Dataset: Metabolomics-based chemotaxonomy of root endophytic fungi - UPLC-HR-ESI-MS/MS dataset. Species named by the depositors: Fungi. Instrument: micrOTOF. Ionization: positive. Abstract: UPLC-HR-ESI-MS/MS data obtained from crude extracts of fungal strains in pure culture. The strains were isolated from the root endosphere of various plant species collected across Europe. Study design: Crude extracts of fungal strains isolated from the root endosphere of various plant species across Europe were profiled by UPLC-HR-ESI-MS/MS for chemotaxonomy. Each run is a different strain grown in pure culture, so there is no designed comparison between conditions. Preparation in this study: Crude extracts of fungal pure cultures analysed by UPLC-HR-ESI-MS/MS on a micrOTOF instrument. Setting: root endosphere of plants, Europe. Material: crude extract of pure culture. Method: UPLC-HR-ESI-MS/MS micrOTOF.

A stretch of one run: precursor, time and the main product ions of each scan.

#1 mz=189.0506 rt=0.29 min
+++ (15-50%): 95.0729; 95.0791; 95.0853; 99.9643; 99.9770; 100.0215; 100.0278; 136.9328; 136.9402; 146.0267; 147.0492; 147.0723; 147.0800; 189.0532
++++ (>50%): 99.9707; 133.0517; 133.0590; 146.0344; 146.0421; 146.0497; 147.0338; 147.0415

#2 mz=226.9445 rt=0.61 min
++++ (>50%): 97.0210; 97.0272; 105.0370; 105.0435; 109.0383; 109.0449; 115.0475; 115.0543; 115.0611; 115.9279; 122.9935; 123.0005; 137.0666; 147.0877; 147.0954; 149.0738; 149.0816; 168.9570; 168.9653; 172.9762; 190.0588; 190.0675

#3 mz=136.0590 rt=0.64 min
++++ (>50%): 125.1084

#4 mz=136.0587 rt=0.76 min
++++ (>50%): 119.0254; 119.0324; 119.0393

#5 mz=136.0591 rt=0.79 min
++++ (>50%): 123.0850; 123.0921; 123.0991

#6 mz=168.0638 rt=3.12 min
+++ (15-50%): 95.0419; 95.0481; 95.0543; 95.0605; 95.0667; 103.0418; 103.0612; 109.0184; 114.0348; 114.0551; 155.8804; 155.8962; 157.1355
++++ (>50%): 103.0483; 103.0547; 114.0416; 114.0483

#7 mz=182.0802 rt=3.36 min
+++ (15-50%): 97.9616; 97.9679; 97.9742; 98.9888; 98.9952; 99.0015; 101.9232; 116.9353; 121.0712; 133.0663; 143.0870
++++ (>50%): 102.1220; 116.0647; 168.0749

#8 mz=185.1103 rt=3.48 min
+++ (15-50%): 95.0729; 95.0791; 95.0853; 105.0695; 109.1046; 116.9696; 117.0315; 132.9418; 146.0344
++++ (>50%): 102.1284

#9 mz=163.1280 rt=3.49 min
+++ (15-50%): 103.0612; 103.0741; 115.0067; 125.1084
++++ (>50%): 103.0676; 114.9862; 114.9930; 114.9998

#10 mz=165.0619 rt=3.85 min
+++ (15-50%): 125.0942
++++ (>50%): 104.0435; 117.0521; 124.0239

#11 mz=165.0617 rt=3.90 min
++++ (>50%): 95.0419; 95.0481; 95.0543

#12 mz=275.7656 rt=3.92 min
+++ (15-50%): 97.0648; 107.0513; 115.0543; 118.0643; 119.0809; 123.0780; 135.0886; 136.0795; 137.0592; 144.0762; 149.0351; 165.0585; 166.0309; 174.0134
++++ (>50%): 105.0695; 121.0642

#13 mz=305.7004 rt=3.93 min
+++ (15-50%): 109.0979; 109.1046; 119.0532; 123.0639; 128.0450; 135.0664; 135.0738; 135.0812; 135.1107; 137.0889; 144.9848; 144.9925; 147.0723; 157.0957; 165.0830; 173.0931; 186.1565; 187.1370
++++ (>50%): 165.0504; 165.0585; 165.0667; 165.0749

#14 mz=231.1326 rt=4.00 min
+++ (15-50%): 95.0791; 95.0853; 126.9550; 135.1329; 147.0030; 158.0921; 159.0758; 161.0927; 185.0750
++++ (>50%): 105.0695; 107.0907; 113.0468; 115.0543; 116.0579; 119.0878; 121.0572; 141.0658; 141.0809; 142.0784; 167.0637

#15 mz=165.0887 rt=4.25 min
+++ (15-50%): 125.0942
++++ (>50%): 107.0316; 107.0381; 107.0447

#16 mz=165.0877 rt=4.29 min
+++ (15-50%): 155.8804
++++ (>50%): 107.0513; 120.0809; 124.0310

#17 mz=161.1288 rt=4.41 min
+++ (15-50%): 155.8962
++++ (>50%): 105.0760; 121.0642; 136.1017

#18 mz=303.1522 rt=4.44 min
+++ (15-50%): 95.0419; 95.0543; 97.0523; 97.0585; 97.0648; 109.0582; 121.0642; 121.0712; 121.0782; 132.1156; 134.9852; 135.0812; 151.0811
++++ (>50%): 95.0481; 95.0853; 95.0915; 95.0976; 109.0648; 119.0809; 119.0878; 119.0947; 135.0738

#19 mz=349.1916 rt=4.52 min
+++ (15-50%): 95.0729; 95.0915; 105.0630; 105.0695; 111.0770; 111.0837; 121.0852; 122.1076; 123.0780; 134.0939; 147.1031; 147.1185
++++ (>50%): 95.0791; 95.0853; 121.0921; 121.0991; 121.1061; 122.0936; 122.1006; 134.1013; 134.1086; 147.1108

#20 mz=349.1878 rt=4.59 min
++++ (>50%): 105.0305; 105.0370; 113.0603; 113.0670; 130.9720; 136.0573; 136.0647; 136.0721; 136.0795; 137.0963; 137.1038; 147.1031; 178.1428; 187.1283; 187.1370; 187.1457; 189.1231; 189.1318; 213.1429; 227.0384; 227.0480; 295.1124

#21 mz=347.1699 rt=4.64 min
+++ (15-50%): 95.0791; 95.0853; 95.0915; 107.0776; 109.0648; 117.0658; 121.0921; 129.0819; 131.0811; 139.0665; 143.0870; 144.0839; 147.1108; 163.1061; 185.1355; 203.1291
++++ (>50%): 111.0770; 119.0809; 133.0956; 135.1107; 145.0995

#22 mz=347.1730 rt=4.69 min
++++ (>50%): 95.0481; 95.0543; 107.0776; 109.0581; 109.0648; 109.0714; 111.0703; 111.0770; 122.0725; 133.0809; 137.0592; 145.0919; 145.0995; 150.0914; 159.1159; 159.1239; 160.1188; 160.1269; 160.1349; 184.0999; 275.0841; 275.0946

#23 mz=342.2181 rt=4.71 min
+++ (15-50%): 109.0581; 185.1268
++++ (>50%): 95.0419; 95.0481; 95.0543; 105.0695; 107.0776; 117.0658; 119.0739; 133.1029; 135.0812; 143.0794; 145.0919; 155.0806; 159.1159; 161.0927

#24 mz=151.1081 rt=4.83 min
+++ (15-50%): 105.0044
++++ (>50%): 104.9849; 104.9914; 104.9979

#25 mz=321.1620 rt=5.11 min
+++ (15-50%): 95.0729; 95.0915; 97.0210; 97.0272; 102.1156; 102.1349; 123.0639; 123.0921; 139.1039; 177.0848; 177.0932
++++ (>50%): 95.0791; 95.0853; 102.1220; 102.1284; 121.0502; 121.0572; 121.0642; 121.0712; 123.0710; 123.0780; 123.0850

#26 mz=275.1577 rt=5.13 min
++ (4-15%): 115.0271; 142.9502; 179.9869
+++ (15-50%): 99.0710; 105.0630; 107.0513; 107.0776; 109.0648; 116.0374; 117.9263; 121.0991; 123.0991; 135.0738; 147.0723; 171.0105; 180.1148; 195.0999; 213.1614
++++ (>50%): 121.0572

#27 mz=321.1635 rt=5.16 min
+++ (15-50%): 96.9835; 99.0710; 99.0773; 99.0836; 102.1156; 102.1413; 123.0780; 123.0850; 129.0675; 129.0747; 133.0223; 133.0297; 137.0889; 137.0963; 145.0995; 159.1078; 187.0675; 187.0762; 191.1021
++++ (>50%): 102.1220; 102.1284; 102.1349

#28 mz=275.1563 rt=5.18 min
++ (4-15%): 103.0612; 103.1257; 110.0752; 121.0991; 122.0866; 129.0675; 144.0762; 148.0830; 160.0867; 161.0524; 172.0836; 189.0096
+++ (15-50%): 95.0853; 95.0915; 95.0976; 103.1128; 106.0679; 108.0590; 114.9794; 172.9928
++++ (>50%): 121.0572

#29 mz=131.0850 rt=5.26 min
++++ (>50%): 111.0100

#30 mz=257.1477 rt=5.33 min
+++ (15-50%): 95.0915; 97.0523; 97.0585; 99.0331; 114.9794; 114.9862; 121.0572; 121.0712; 135.0738; 135.0812; 135.0886; 137.0146; 137.0220; 137.0294
++++ (>50%): 95.0791; 95.0853; 99.0394; 99.0457; 121.0642; 123.0710; 123.0780; 123.0850

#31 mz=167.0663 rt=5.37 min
+++ (15-50%): 105.0695; 108.9786; 109.0979; 128.0666; 130.0796; 132.0791; 134.0130; 141.0432
++++ (>50%): 107.0447

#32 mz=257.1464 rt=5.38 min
+++ (15-50%): 95.0729; 95.0791; 95.0853; 97.0397; 97.0460; 97.0523; 97.0585; 97.0648; 97.0710; 97.0773; 107.0447; 121.0642; 122.0725; 135.0738; 167.0719
++++ (>50%): 97.0147; 97.0210; 97.0272; 97.0335; 105.0695; 108.0590; 123.0780

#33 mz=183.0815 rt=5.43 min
+++ (15-50%): 97.9616; 97.9930; 129.0603; 139.0665; 139.1114
++++ (>50%): 97.9679; 97.9742; 97.9804; 97.9867; 102.1220; 109.0979; 110.1019; 117.0658; 119.0809

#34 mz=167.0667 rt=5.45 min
+++ (15-50%): 105.0760; 107.0447
++++ (>50%): 109.0979

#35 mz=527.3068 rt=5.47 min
+++ (15-50%): 112.1169; 125.1013; 129.0531; 135.0812; 140.1170; 145.0995; 151.1045; 165.0749; 184.1172; 200.0004; 215.1317; 249.0199; 255.1505; 271.0542; 271.1064; 283.1157; 343.1490
++++ (>50%): 249.0700; 411.6523; 411.6780; 411.7553

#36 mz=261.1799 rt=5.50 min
+++ (15-50%): 121.0642; 135.0886
++++ (>50%): 95.0791; 95.0853; 95.0915; 97.9616; 97.9679; 97.9742; 98.9636; 98.9699; 105.0565; 105.0630; 105.0695; 106.0614; 106.0679; 117.9263; 117.9332; 117.9401; 121.0502; 121.0572; 130.9502; 141.9573

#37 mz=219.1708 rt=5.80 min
+++ (15-50%): 97.0585; 102.1284; 105.0565; 105.0695; 107.0973; 110.1019; 117.0658; 119.0670; 119.0739; 119.0809; 129.0603; 129.0675; 131.0302; 135.0738; 135.0812; 135.0886; 145.0919; 145.0995
++++ (>50%): 105.0630; 107.0776; 107.0841; 107.0907

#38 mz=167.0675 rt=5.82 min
+++ (15-50%): 97.0335; 108.0128; 155.9438; 165.0422
++++ (>50%): 97.0147; 97.0210; 97.0272; 107.0710; 120.0600

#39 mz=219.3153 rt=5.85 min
+++ (15-50%): 103.0483; 105.0435; 107.0447; 117.0658; 119.0809; 120.0461; 121.0572; 121.0852; 130.0723; 131.0811; 133.1029; 135.0812; 141.0658; 145.1072; 186.0612
++++ (>50%): 105.0695; 107.0907

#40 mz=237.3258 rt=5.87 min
+++ (15-50%): 97.0585; 98.0873; 98.0936; 119.0809; 121.0642; 127.0695; 133.0663; 143.0794; 145.1072; 159.1159; 163.1142; 167.0555; 174.1056; 186.1305; 189.0881
++++ (>50%): 102.1284; 105.0630; 106.0744; 107.0841; 142.1541

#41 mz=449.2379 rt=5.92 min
++++ (>50%): 95.0853; 119.0739; 119.0809; 119.0878; 121.0642; 121.0712; 121.0921; 133.1029; 133.1102; 139.1039; 147.1108; 147.1185; 171.1102; 173.1182; 173.1265; 195.0821; 195.0910; 195.0999; 387.2461; 387.2586; 411.6523; 411.6780

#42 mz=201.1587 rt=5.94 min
+++ (15-50%): 97.9050; 97.9113; 97.9616; 117.0521; 120.0809; 131.0956; 147.0954; 153.0390; 154.0620
++++ (>50%): 97.0648; 100.0278; 100.0342; 117.0315; 117.0383; 117.0452; 118.0712; 118.0781; 120.0879; 131.0811; 131.0883; 153.0468; 154.0541

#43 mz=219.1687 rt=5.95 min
+++ (15-50%): 95.0915; 98.9952; 99.0015; 106.0810; 117.0658; 176.1142; 191.0055; 191.9986; 192.0162
++++ (>50%): 105.0630; 105.0695; 105.0760; 176.0973; 176.1058; 190.9792; 190.9880; 190.9967; 192.0074; 208.9818; 208.9909; 209.0001; 209.0093

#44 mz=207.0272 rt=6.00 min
+++ (15-50%): 109.0979; 115.0203; 134.0057
++++ (>50%): 95.0481; 123.0780; 128.0522; 128.0594; 133.0004; 133.0077; 141.0507; 141.0582; 149.0196; 154.0699; 154.0778; 169.0726; 169.0809; 178.9914; 178.9999; 190.9792; 190.9880; 190.9967; 191.0055

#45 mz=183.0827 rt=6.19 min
++ (4-15%): 95.0419; 95.0481; 96.0600; 99.0394; 109.0913; 113.9466; 115.0339; 115.0475; 152.1133
+++ (15-50%): 96.0476; 96.0538; 99.0331; 102.1156; 102.1413; 109.0780; 109.0847; 113.9331; 113.9399; 115.0407
++++ (>50%): 102.1220; 102.1284; 102.1348

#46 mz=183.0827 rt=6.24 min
+++ (15-50%): 95.0357; 95.0419; 97.0773; 97.0835; 97.0898; 113.0603; 114.0483; 121.0782; 131.0883
++++ (>50%): 102.1284; 109.0979; 122.0725

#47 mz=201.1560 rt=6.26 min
+++ (15-50%): 95.0791; 95.0853; 95.0915; 100.9318; 100.9382; 104.0629; 114.9658; 115.0067; 116.0511; 116.9422; 119.0809; 121.0642; 131.0811; 143.0870; 159.1078
++++ (>50%): 129.0603

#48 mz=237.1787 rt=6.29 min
+++ (15-50%): 95.0791; 102.1156; 102.1413; 109.0979; 115.0543; 119.0878; 121.0921; 142.0708; 142.0784; 143.0794; 149.0273; 149.0971; 159.0678; 165.0585; 165.0667
++++ (>50%): 95.0853; 95.0915; 102.1220; 102.1284; 102.1348; 109.1046; 149.0196

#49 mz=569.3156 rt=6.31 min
+++ (15-50%): 99.0457; 99.0520; 109.0250; 119.0809; 127.0337; 129.0675; 145.0919; 151.1045; 164.1134; 167.0555; 219.1652; 220.1724; 273.1179; 411.6523; 411.6780; 411.7553; 510.3012; 569.3163
++++ (>50%): 167.0965; 185.1095; 257.1529; 509.2831

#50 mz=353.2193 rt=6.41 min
+++ (15-50%): 99.0078; 102.1284; 105.0695; 109.0979; 117.0658; 120.0809; 121.0991; 123.0780; 124.0876; 135.0738; 147.0877; 166.9734; 171.1102; 197.0385; 278.2108
++++ (>50%): 119.0809

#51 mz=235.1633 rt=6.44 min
+++ (15-50%): 95.0729; 102.1220; 110.0686; 113.1143; 114.9454; 114.9522; 122.0795; 143.0870; 158.0681; 159.0678
++++ (>50%): 95.0791; 95.0853; 95.0915; 105.0630; 105.0695; 105.0760; 119.0809; 119.0878; 122.0725; 143.0794; 159.0758; 159.0838

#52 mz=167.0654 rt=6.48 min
+++ (15-50%): 95.0357; 95.0605; 164.1704
++++ (>50%): 95.0419; 95.0481; 95.0543

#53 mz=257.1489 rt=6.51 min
+++ (15-50%): 97.0710; 97.9741; 99.0457; 123.0709; 180.0892; 180.0977; 209.0552
++++ (>50%): 95.0791; 95.0853; 97.0523; 97.0585; 97.0648; 100.9190; 105.0565; 105.0630; 116.9696; 116.9765; 117.0727; 123.0780; 123.0850; 123.0921; 150.9874

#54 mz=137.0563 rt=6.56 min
++++ (>50%): 104.2639

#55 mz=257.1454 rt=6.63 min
++++ (>50%): 97.0585; 97.0648; 97.9679; 97.9741; 107.0447; 122.0655; 122.0725; 123.0357; 123.0428; 123.0709; 123.0780; 125.0516; 130.0651; 130.0723; 131.0811; 136.9476; 142.9578; 159.1159; 195.1176; 199.9824; 212.1704; 252.0356

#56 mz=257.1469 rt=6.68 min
++++ (>50%): 97.0523; 97.0585; 97.0648; 103.0354; 107.0513; 109.0581; 109.0648; 109.1112; 109.1178; 121.0572; 121.0642; 121.0712; 121.0782; 121.0921; 123.0709; 123.0780; 135.0886; 146.9953; 147.0030; 173.1516; 199.1122; 199.1211

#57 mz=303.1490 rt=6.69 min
+++ (15-50%): 97.0210; 97.0272; 98.0936; 98.0999; 109.0979; 110.1019; 110.1086; 113.0535; 113.0603; 121.0502; 121.0782; 121.0852; 124.0381; 124.0451; 135.0886; 137.0815; 164.0727; 164.0809; 209.1103
++++ (>50%): 121.0572; 121.0642; 121.0712

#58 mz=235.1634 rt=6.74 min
+++ (15-50%): 107.0513; 115.0339; 119.0670; 119.0739; 121.0502; 131.0811; 142.0859; 143.0794; 146.0574; 149.0273; 149.0351; 155.0410; 171.9753; 189.1231
++++ (>50%): 102.1220; 102.1284; 105.0630; 105.0695; 105.0760; 105.0826; 129.0675; 155.0331

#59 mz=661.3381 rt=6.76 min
++ (4-15%): 111.0435; 150.1380; 175.0538; 219.1558; 253.1560; 475.2724
+++ (15-50%): 122.1006; 149.0893; 235.1770; 353.1861; 369.1777; 411.6523; 411.6780; 411.7553; 526.2920; 649.8691; 649.9663; 661.3333
++++ (>50%): 525.2872

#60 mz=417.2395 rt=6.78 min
+++ (15-50%): 95.0853; 97.0210; 97.0272; 109.0979; 121.0223; 121.0991; 135.1181; 149.9824; 158.9797; 171.1185; 205.1890; 247.1793; 252.9640; 259.1734; 261.1812; 301.1655
++++ (>50%): 121.0642; 123.0780; 167.0637; 411.6523; 411.6780; 411.7553

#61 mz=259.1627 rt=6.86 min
+++ (15-50%): 95.0853; 99.0078; 105.0630; 105.0695; 107.0447; 107.0513; 117.0589; 117.0658; 117.0727; 121.0572; 121.0712; 123.0709; 123.0780; 135.0664; 135.0886; 153.0625
++++ (>50%): 107.0776; 107.0841; 107.0907; 121.0642; 135.0738; 135.0812

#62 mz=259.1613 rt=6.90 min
+++ (15-50%): 100.9764; 113.0603; 113.0670; 115.1157; 121.0502; 133.0883; 133.0956; 133.1029; 142.9882; 147.9825
++++ (>50%): 100.9637; 100.9701; 121.0572; 121.0642; 121.0712; 135.0738; 135.0812; 135.0886; 147.9902; 240.0917; 240.1015; 240.1113

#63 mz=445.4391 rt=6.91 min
+++ (15-50%): 111.0770; 119.0947; 121.0642; 141.0507; 168.0666; 281.1422; 284.1746; 327.1633; 402.2231; 411.6523; 411.7553
++++ (>50%): 167.0637; 259.1529; 260.1558; 283.1478; 401.2174; 411.6780
